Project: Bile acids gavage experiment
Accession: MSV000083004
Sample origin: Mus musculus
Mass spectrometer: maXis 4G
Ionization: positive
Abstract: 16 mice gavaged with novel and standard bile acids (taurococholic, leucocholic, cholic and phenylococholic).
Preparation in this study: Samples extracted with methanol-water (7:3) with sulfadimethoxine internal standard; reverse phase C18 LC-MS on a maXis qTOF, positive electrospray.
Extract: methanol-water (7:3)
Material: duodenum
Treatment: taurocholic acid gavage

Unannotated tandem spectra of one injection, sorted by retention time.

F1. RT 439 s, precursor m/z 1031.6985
[184.074, 11] | [367.311, 6]
[490.326, 8] | [504.302, 17]
[505.315, 5] | [508.339, 32]
[509.342, 10] | [524.369, 100]
[525.369, 34] | [546.349, 57]
[547.353, 24] | [548.283, 19]
[548.347, 7] | [549.292, 14]

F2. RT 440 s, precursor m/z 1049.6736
[104.111, 5] | [184.074, 5]
[341.302, 14] | [421.269, 8]
[508.301, 7] | [524.369, 100]
[525.372, 29] | [526.311, 28]
[526.375, 4] | [527.313, 7]
[1047.737, 5]

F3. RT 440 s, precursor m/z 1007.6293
[104.112, 12] | [106.053, 8]
[184.077, 11] | [341.303, 45]
[421.283, 8] | [464.308, 22]
[482.321, 88] | [483.328, 23]
[524.367, 100] | [525.370, 34]
[526.316, 11] | [526.368, 12]
[546.349, 15] | [547.364, 7]

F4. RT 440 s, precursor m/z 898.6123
[104.110, 12] | [487.276, 17]
[488.281, 4] | [546.350, 100]
[547.355, 27] | [548.293, 8]
[548.358, 5]

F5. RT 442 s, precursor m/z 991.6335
[104.110, 4] | [184.075, 7]
[312.321, 4] | [341.302, 12]
[448.315, 4] | [466.327, 100]
[467.330, 24] | [468.336, 7]
[524.370, 56] | [525.371, 16]
[526.311, 13] | [546.351, 6]

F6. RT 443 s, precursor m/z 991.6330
[104.112, 4] | [341.300, 12]
[448.314, 6] | [466.326, 100]
[467.330, 22] | [468.343, 7]
[508.297, 6] | [524.370, 44]
[525.374, 12] | [526.310, 11]
[546.357, 5]

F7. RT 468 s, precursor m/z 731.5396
[184.074, 71] | [377.264, 100]
[378.268, 23]

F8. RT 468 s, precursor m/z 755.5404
[377.261, 12] | [401.262, 100]
[402.266, 24]

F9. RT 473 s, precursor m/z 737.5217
[184.074, 100] | [185.077, 8]
[263.235, 18] | [337.269, 4]
[377.266, 21] | [378.269, 38]
[379.271, 36] | [380.274, 13]
[383.246, 4] | [411.201, 9]
[413.196, 7] | [734.563, 12]
[735.573, 6]

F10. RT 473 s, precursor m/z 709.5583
[109.105, 14] | [123.121, 17]
[163.149, 20] | [184.074, 62]
[185.077, 11] | [189.164, 18]
[245.225, 61] | [263.235, 100]
[264.240, 26] | [337.272, 36]
[338.275, 12] | [357.237, 72]
[358.242, 13] | [377.264, 10]

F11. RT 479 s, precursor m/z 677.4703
[184.076, 11] | [323.194, 100]
[324.199, 20] | [325.206, 4]
[377.272, 6]

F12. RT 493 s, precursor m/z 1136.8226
[373.207, 6] | [538.236, 4]
[749.506, 10] | [756.548, 7]
[782.582, 11] | [803.389, 4]
[803.474, 8] | [804.426, 4]
[804.540, 17] | [805.558, 6]
[808.581, 100] | [809.582, 40]
[810.585, 16] | [811.582, 8]

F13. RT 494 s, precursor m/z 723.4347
[123.085, 5] | [169.026, 6]
[184.072, 10] | [282.276, 5]
[313.266, 10] | [373.208, 100]
[374.231, 17] | [375.214, 7]
[391.274, 5] | [392.285, 6]
[394.293, 40] | [395.298, 12]
[542.491, 6] | [627.983, 14]

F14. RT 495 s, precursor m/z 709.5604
[184.073, 9] | [353.263, 100]
[354.266, 25] | [377.264, 5]
[379.279, 82] | [380.282, 21]

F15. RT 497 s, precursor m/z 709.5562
[184.075, 5] | [353.264, 100]
[354.268, 21] | [379.280, 79]
[380.283, 18]

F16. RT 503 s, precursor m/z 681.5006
[325.209, 100] | [326.213, 16]
[327.133, 4] | [327.221, 5]
[379.278, 7] | [679.415, 12]

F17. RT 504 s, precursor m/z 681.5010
[325.210, 100] | [326.215, 18]
[379.286, 8] | [679.410, 14]

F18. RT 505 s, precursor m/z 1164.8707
[804.560, 10] | [805.551, 8]
[808.581, 100] | [809.581, 43]
[810.590, 15] | [811.595, 4]

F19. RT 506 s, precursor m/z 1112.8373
[697.470, 7] | [698.480, 5]
[754.536, 23] | [755.534, 19]
[756.552, 100] | [757.554, 51]
[758.544, 10] | [759.555, 6]
[782.574, 12] | [783.581, 5]
[808.573, 13] | [809.590, 9]

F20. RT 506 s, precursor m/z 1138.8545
[425.137, 5] | [723.490, 6]
[780.557, 18] | [781.539, 7]
[782.487, 8] | [782.569, 100]
[783.572, 48] | [784.575, 14]
[785.594, 6] | [808.579, 11]
[809.580, 11]

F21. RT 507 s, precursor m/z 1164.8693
[749.511, 6] | [804.552, 11]
[805.549, 6] | [808.583, 100]
[809.584, 43] | [810.587, 17]

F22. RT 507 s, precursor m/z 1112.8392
[146.984, 5] | [184.071, 5]
[695.468, 4] | [754.532, 27]
[755.540, 10] | [756.463, 7]
[756.551, 100] | [757.553, 41]
[758.556, 11] | [782.564, 7]
[808.587, 12] | [809.594, 6]

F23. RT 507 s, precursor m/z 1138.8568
[184.078, 8] | [723.493, 9]
[734.553, 5] | [780.548, 10]
[781.560, 13] | [782.566, 100]
[783.564, 44] | [784.571, 11]
[785.577, 5] | [808.592, 15]
[809.586, 6]

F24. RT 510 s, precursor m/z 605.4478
[109.107, 5] | [145.104, 4]
[184.077, 11] | [251.145, 6]
[325.210, 100] | [326.218, 19]
[327.299, 5] | [460.257, 5]
[603.423, 8]

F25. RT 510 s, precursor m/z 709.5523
[184.074, 100] | [185.083, 5]
[186.077, 8] | [237.104, 5]
[350.213, 4] | [350.300, 17]
[353.265, 9] | [379.281, 26]
[380.283, 8] | [706.558, 4]

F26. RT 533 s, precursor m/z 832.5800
[86.102, 14] | [146.984, 67]
[184.074, 100] | [443.264, 14]
[502.330, 15] | [647.497, 21]
[648.499, 10] | [649.515, 59]
[650.516, 35] | [771.485, 17]
[773.511, 38] | [774.511, 21]
[830.565, 15] | [832.577, 62]

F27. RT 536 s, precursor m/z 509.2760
[95.086, 4] | [123.045, 7]
[134.989, 4] | [135.007, 7]
[205.137, 4] | [209.163, 4]
[256.266, 7] | [285.137, 4]
[306.101, 4] | [368.348, 7]
[377.123, 4] | [390.311, 4]
[453.214, 18] | [509.272, 100]

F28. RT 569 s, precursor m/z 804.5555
[133.089, 4] | [146.985, 27]
[184.073, 100] | [603.519, 6]
[621.475, 5] | [623.503, 4]
[625.515, 19] | [749.510, 17]
[750.505, 6]

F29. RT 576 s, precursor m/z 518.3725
[104.110, 6] | [131.083, 5]
[246.120, 6] | [249.069, 6]
[305.129, 34] | [306.136, 6]
[361.192, 100] | [362.191, 23]
[363.202, 8] | [417.259, 41]
[418.261, 15] | [419.270, 9]
[459.258, 6] | [473.321, 13]

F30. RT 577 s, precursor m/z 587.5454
[123.043, 5] | [128.958, 8]
[135.006, 12] | [151.079, 7]
[175.105, 6] | [316.921, 5]
[363.285, 6] | [385.130, 6]
[403.290, 6] | [501.441, 5]
[587.546, 100]

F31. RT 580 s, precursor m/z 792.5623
[164.009, 4] | [184.075, 100]
[185.057, 5] | [185.079, 11]
[186.079, 11] | [651.530, 5]

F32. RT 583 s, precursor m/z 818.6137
[59.060, 6] | [144.876, 5]
[146.985, 9] | [147.104, 9]
[159.140, 6] | [164.012, 6]
[184.075, 100] | [185.071, 5]
[191.133, 7] | [226.946, 6]
[481.283, 78] | [482.284, 17]
[499.261, 7] | [818.610, 6]

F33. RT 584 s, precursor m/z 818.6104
[133.085, 8] | [147.102, 13]
[177.109, 15] | [184.075, 100]
[185.078, 16] | [186.079, 9]
[191.128, 11] | [193.081, 9]
[205.142, 8] | [270.980, 8]
[315.010, 11] | [481.282, 47]
[482.282, 16] | [815.563, 8]

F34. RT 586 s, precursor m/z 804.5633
[86.103, 11] | [146.983, 48]
[184.074, 100] | [185.080, 5]
[208.003, 4] | [349.198, 4]
[502.330, 5] | [603.538, 11]
[623.509, 12] | [625.510, 18]
[749.512, 8] | [750.500, 7]
[801.528, 4]

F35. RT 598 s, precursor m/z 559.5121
[91.066, 6] | [111.046, 5]
[123.043, 7] | [135.005, 6]
[137.054, 6] | [181.087, 9]
[195.095, 6] | [218.929, 5]
[226.947, 5] | [235.131, 5]
[247.054, 5] | [251.126, 5]
[557.448, 11] | [559.514, 100]

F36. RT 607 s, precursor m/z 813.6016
[123.044, 8] | [133.088, 12]
[159.135, 7] | [184.075, 100]
[226.944, 10] | [307.208, 10]
[559.514, 10] | [625.503, 7]
[627.526, 7] | [693.395, 9]
[809.586, 23] | [810.591, 19]
[811.510, 7] | [811.601, 19]

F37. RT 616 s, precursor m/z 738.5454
[110.108, 4] | [184.074, 36]
[185.078, 7] | [193.137, 3]
[201.046, 3] | [223.058, 4]
[226.952, 3] | [270.977, 5]
[279.121, 7] | [333.195, 4]
[349.189, 4] | [403.249, 4]
[482.276, 3] | [738.544, 100]

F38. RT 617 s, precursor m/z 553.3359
[84.093, 5] | [142.942, 11]
[237.113, 8] | [249.148, 7]
[251.090, 6] | [251.127, 6]
[298.342, 5] | [441.206, 7]
[441.233, 7] | [442.219, 6]
[497.279, 34] | [498.278, 11]
[550.621, 100] | [551.629, 38]

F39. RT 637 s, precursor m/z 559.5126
[99.051, 3] | [135.007, 3]
[158.964, 7] | [173.061, 4]
[176.067, 6] | [177.007, 5]
[204.122, 3] | [205.086, 3]
[207.106, 5] | [226.950, 11]
[264.268, 5] | [419.298, 4]
[557.497, 5] | [559.513, 100]

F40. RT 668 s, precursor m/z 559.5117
[111.046, 4] | [123.021, 5]
[135.010, 12] | [136.015, 6]
[158.963, 4] | [175.039, 7]
[176.067, 6] | [196.062, 5]
[226.951, 5] | [249.147, 5]
[264.273, 5] | [275.129, 5]
[449.097, 5] | [559.519, 100]

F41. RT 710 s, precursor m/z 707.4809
[181.082, 6] | [226.951, 6]
[303.230, 7] | [311.184, 9]
[337.279, 5] | [359.261, 5]
[552.314, 5] | [607.379, 7]
[639.431, 35] | [639.501, 100]
[640.505, 57] | [641.519, 13]
[663.469, 6] | [705.538, 5]

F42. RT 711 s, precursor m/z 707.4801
[193.088, 5] | [226.954, 5]
[251.133, 4] | [303.237, 5]
[359.254, 6] | [607.396, 8]
[639.494, 100] | [640.503, 51]
[641.505, 16]

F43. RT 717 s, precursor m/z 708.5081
[158.965, 8] | [193.082, 9]
[495.262, 68] | [496.274, 30]
[551.326, 100] | [552.336, 34]
[607.387, 88] | [608.398, 41]
[609.385, 15] | [639.501, 37]
[640.505, 19] | [663.451, 97]
[664.453, 29] | [665.445, 14]

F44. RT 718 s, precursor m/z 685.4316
[496.266, 1] | [685.436, 100]

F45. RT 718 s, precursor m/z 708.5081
[439.208, 13] | [495.268, 63]
[496.269, 19] | [497.279, 7]
[551.327, 94] | [552.332, 47]
[553.343, 9] | [607.391, 100]
[608.397, 45] | [609.401, 15]
[639.503, 9] | [663.451, 64]
[664.460, 49] | [665.462, 7]

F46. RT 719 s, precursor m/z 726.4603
[685.436, 100] | [686.440, 46]
[687.444, 10]

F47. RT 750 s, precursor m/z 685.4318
[111.054, 3] | [165.055, 3]
[203.108, 3] | [235.056, 3]
[249.148, 3] | [268.132, 3]
[381.206, 3] | [479.293, 3]
[615.498, 17] | [616.498, 6]
[617.526, 3] | [682.584, 4]
[683.635, 3] | [685.434, 100]

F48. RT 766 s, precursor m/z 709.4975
[317.214, 7] | [319.199, 7]
[323.141, 9] | [337.266, 7]
[495.267, 13] | [496.263, 8]
[551.323, 13] | [552.349, 7]
[607.397, 20] | [641.516, 100]
[642.517, 63] | [643.507, 15]
[663.460, 7] | [707.480, 14]

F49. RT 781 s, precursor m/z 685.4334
[135.000, 9] | [138.062, 6]
[155.146, 6] | [165.055, 9]
[193.081, 8] | [211.095, 9]
[226.954, 16] | [237.107, 17]
[251.104, 7] | [255.121, 7]
[267.119, 9] | [309.121, 7]
[683.409, 9] | [685.439, 100]

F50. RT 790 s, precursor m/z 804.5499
[146.984, 100] | [164.992, 16]
[184.075, 65] | [443.249, 27]
[502.325, 34] | [603.530, 22]
[621.478, 61] | [622.478, 22]
[623.493, 28] | [625.508, 63]
[745.470, 31] | [747.497, 17]
[749.512, 39] | [804.544, 52]

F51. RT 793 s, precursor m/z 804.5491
[146.985, 100] | [184.072, 86]
[208.001, 35] | [443.254, 20]
[502.322, 18] | [599.506, 19]
[621.485, 37] | [622.479, 22]
[623.513, 29] | [625.515, 55]
[745.489, 24] | [747.490, 21]
[749.514, 51] | [804.542, 51]

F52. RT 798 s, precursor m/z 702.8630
[158.966, 11] | [184.072, 6]
[226.951, 100] | [362.923, 18]
[430.911, 5]
